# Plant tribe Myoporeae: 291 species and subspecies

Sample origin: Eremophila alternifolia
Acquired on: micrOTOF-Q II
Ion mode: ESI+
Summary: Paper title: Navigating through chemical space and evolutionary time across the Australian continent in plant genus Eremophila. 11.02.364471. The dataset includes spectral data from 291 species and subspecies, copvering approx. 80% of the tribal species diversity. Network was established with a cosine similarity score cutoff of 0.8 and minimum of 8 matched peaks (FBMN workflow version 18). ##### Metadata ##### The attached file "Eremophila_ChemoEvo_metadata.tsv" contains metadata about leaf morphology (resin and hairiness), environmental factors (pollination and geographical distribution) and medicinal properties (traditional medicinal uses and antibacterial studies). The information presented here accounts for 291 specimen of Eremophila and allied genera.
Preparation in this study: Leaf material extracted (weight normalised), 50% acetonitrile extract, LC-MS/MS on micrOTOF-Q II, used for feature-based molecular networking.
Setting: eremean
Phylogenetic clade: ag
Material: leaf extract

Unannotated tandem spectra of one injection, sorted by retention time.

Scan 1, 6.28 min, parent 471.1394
  71.0496(19)
  85.0273(10)
  129.0542(9)
  163.0386(100)
  164.0409(10)
  165.0506(4)
  291.0945(4)
  325.0827(6)
  325.1236(5)

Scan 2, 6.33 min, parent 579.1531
  85.0270(4)
  177.0523(4)
  207.0670(22)
  208.0692(8)
  219.0621(5)
  271.0591(100)
  272.0647(11)
  369.1249(8)
  433.1145(39)
  433.1951(12)
  434.1215(10)

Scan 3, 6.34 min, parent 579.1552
  85.0270(8)
  129.0570(6)
  177.0736(5)
  207.0627(37)
  271.0609(100)
  272.0647(26)
  314.0788(6)
  369.1052(5)
  433.1158(51)
  434.1131(21)

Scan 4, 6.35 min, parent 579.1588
  85.0266(5)
  207.0638(15)
  271.0594(100)
  272.0605(9)
  369.1217(5)
  433.1148(25)
  434.1024(9)

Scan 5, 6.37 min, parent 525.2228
  79.0514(6)
  127.0423(4)
  145.0481(5)
  147.0439(9)
  149.0964(100)
  150.1002(6)
  167.1069(15)
  168.1090(6)
  177.0551(9)
  179.0720(12)
  180.0855(7)
  197.0789(10)
  293.1335(23)
  293.1769(6)
  294.1432(8)
  294.1900(5)
  309.1017(5)
  311.1479(36)
  312.1528(8)
  349.0739(5)

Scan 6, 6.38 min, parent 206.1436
  76.0301(9)
  81.0654(8)
  89.0488(9)
  91.0538(35)
  119.0474(15)
  132.0206(9)
  146.1850(9)
  147.0431(10)
  148.0768(41)
  149.0816(26)
  150.0925(11)
  162.0919(66)
  163.1003(100)
  164.1093(10)

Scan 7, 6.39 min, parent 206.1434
  65.0385(7)
  69.0290(8)
  89.0363(7)
  91.0554(32)
  119.0478(15)
  134.0376(7)
  147.0414(11)
  148.0754(66)
  149.0827(30)
  150.0833(8)
  162.0941(86)
  163.0984(100)
  164.1007(20)
  190.1222(6)
  191.1245(6)

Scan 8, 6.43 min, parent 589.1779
  85.0294(19)
  87.0071(8)
  97.0298(8)
  109.0270(7)
  127.0388(18)
  137.0600(85)
  138.0634(17)
  145.0483(11)
  159.0236(7)
  161.0568(17)
  175.0754(33)
  176.0801(16)
  179.0696(11)
  273.0794(6)
  279.0938(21)
  291.1110(7)
  311.1282(100)
  312.1280(26)
  323.1232(46)
  324.1334(9)
  341.1294(10)
  353.1266(7)

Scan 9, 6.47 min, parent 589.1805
  69.0327(9)
  85.0286(17)
  97.0299(7)
  105.0166(10)
  109.0297(9)
  127.0389(23)
  137.0596(100)
  138.0619(8)
  145.0499(10)
  159.0273(6)
  161.0603(24)
  175.0757(38)
  176.0787(6)
  187.0765(14)
  279.1028(12)
  280.1096(6)
  291.1026(16)
  292.1046(8)
  311.1265(100)
  312.1300(19)
  323.1289(46)
  324.1299(15)

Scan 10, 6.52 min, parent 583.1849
  179.0772(5)
  207.0663(100)
  208.0685(16)
  369.1190(13)

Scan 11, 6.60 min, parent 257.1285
  67.0541(9)
  69.0352(10)
  71.0489(5)
  81.0683(17)
  83.0484(100)
  91.0547(7)
  93.0692(5)
  95.0461(14)
  95.0858(7)
  97.0652(5)
  105.0755(5)
  107.0765(5)
  113.0605(11)
  121.0603(5)
  127.0742(5)
  137.0580(5)
  141.0520(24)
  155.0670(12)

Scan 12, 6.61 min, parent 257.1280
  67.0505(10)
  69.0322(23)
  69.0760(6)
  77.0371(6)
  81.0697(18)
  83.0495(100)
  85.1061(6)
  91.0571(5)
  93.0688(8)
  95.0499(21)
  95.0875(5)
  105.0679(5)
  107.0888(6)
  109.0696(8)
  113.0590(8)
  127.0751(5)
  131.0847(5)
  135.1364(5)
  141.0541(7)
  155.0655(6)

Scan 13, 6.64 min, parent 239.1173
  67.0535(17)
  69.0327(19)
  79.0529(7)
  81.0693(15)
  83.0493(100)
  84.0530(8)
  95.0501(26)
  107.0818(6)
  109.0653(7)
  113.0599(17)
  125.1028(9)
  127.0747(12)
  141.0523(34)
  155.0715(20)
  183.0617(4)

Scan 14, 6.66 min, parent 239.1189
  67.0534(12)
  69.0329(16)
  81.0689(16)
  83.0485(100)
  84.0521(6)
  85.0672(4)
  87.0063(4)
  91.0528(5)
  95.0513(15)
  113.0580(10)
  123.0400(5)
  125.0985(6)
  141.0562(20)
  155.0691(10)
  157.1150(4)
  183.0676(4)

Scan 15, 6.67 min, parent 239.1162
  67.0530(13)
  69.0307(10)
  79.0529(6)
  81.0708(21)
  83.0486(100)
  84.0524(5)
  95.0490(16)
  105.0755(7)
  107.0833(13)
  109.0664(7)
  113.0598(12)
  125.0913(6)
  127.0802(5)
  135.1089(5)
  141.0531(20)
  155.0737(14)
  183.0615(5)

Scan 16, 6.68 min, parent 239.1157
  67.0550(12)
  69.0325(21)
  81.0682(11)
  83.0489(100)
  84.0520(6)
  95.0457(13)
  105.0705(7)
  107.0446(5)
  109.0630(6)
  113.0646(6)
  125.0953(9)
  127.0793(5)
  133.1019(7)
  135.1150(6)
  141.0533(30)
  142.0726(6)
  155.0693(10)

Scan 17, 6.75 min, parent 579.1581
  71.0498(7)
  85.0259(11)
  129.0566(7)
  145.0485(7)
  147.0678(6)
  271.0616(100)
  272.0644(17)
  433.1183(7)

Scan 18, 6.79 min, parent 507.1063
  175.0575(4)
  207.0613(10)
  208.0677(6)
  331.0797(100)
  332.0833(19)
  507.1096(5)

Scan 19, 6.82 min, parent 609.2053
  85.0227(10)
  105.0157(8)
  127.0390(6)
  128.0412(5)
  137.0574(5)
  145.0478(7)
  159.0238(5)
  163.0370(7)
  177.0541(5)
  189.0349(5)
  203.1094(12)
  207.0919(5)
  219.1027(100)
  220.1048(17)
  231.0548(5)
  237.1149(8)
  247.0462(6)
  292.0907(5)
  301.0699(21)
  302.0820(7)
  463.1121(11)

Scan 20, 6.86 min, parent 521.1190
  121.1048(9)
  127.0382(18)
  147.0433(5)
  149.1009(6)
  153.0173(18)
  175.0251(5)
  177.0655(5)
  227.0708(26)
  249.1296(5)
  255.0780(9)
  273.0773(100)
  274.0843(19)
  275.0788(5)

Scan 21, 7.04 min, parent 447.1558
  127.0379(6)
  145.0271(13)
  149.1468(5)
  177.0546(100)
  178.0525(12)
  205.0775(4)
  231.1151(5)
  267.1455(4)
  271.0634(14)
  272.0599(4)
  285.0766(16)
  286.0711(8)

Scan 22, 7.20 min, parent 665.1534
  85.0300(9)
  109.0283(5)
  127.0370(8)
  145.0494(8)
  231.0502(15)
  271.0594(100)
  272.0616(17)
  272.1018(10)
  487.1709(5)
  519.1206(13)
  520.1009(6)
  520.1763(5)
  655.9445(7)

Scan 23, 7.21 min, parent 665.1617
  85.0278(8)
  105.0258(5)
  127.0367(9)
  129.0623(5)
  145.0519(20)
  271.0602(100)
  272.0644(13)
  519.1219(17)
  520.1281(8)

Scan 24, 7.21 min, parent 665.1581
  85.0261(9)
  129.0520(4)
  145.0508(11)
  231.0478(7)
  271.0606(100)
  272.0611(20)
  519.1121(11)
  520.1179(5)

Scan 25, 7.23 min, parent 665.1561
  85.0303(8)
  127.0392(10)
  145.0468(9)
  271.0607(100)
  272.0632(16)
  519.1086(14)
  520.1077(4)

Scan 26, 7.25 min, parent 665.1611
  85.0292(6)
  127.0391(8)
  145.0495(10)
  231.0491(5)
  271.0606(100)
  272.0623(17)
  519.1132(16)
  520.1206(7)

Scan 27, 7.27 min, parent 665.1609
  85.0283(6)
  127.0386(6)
  145.0494(7)
  147.0654(4)
  231.0536(5)
  271.0598(100)
  272.0629(13)
  519.1129(14)
  520.1154(5)

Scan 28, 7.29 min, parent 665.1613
  85.0277(9)
  109.0286(4)
  127.0378(10)
  145.0513(9)
  271.0596(100)
  272.0659(19)
  519.1122(16)

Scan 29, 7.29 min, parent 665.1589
  85.0281(6)
  127.0372(7)
  145.0490(8)
  231.0509(5)
  271.0610(100)
  272.0642(15)
  519.1103(15)

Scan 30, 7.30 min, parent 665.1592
  85.0286(6)
  127.0399(7)
  145.0507(10)
  271.0603(100)
  272.0631(15)
  519.1179(15)
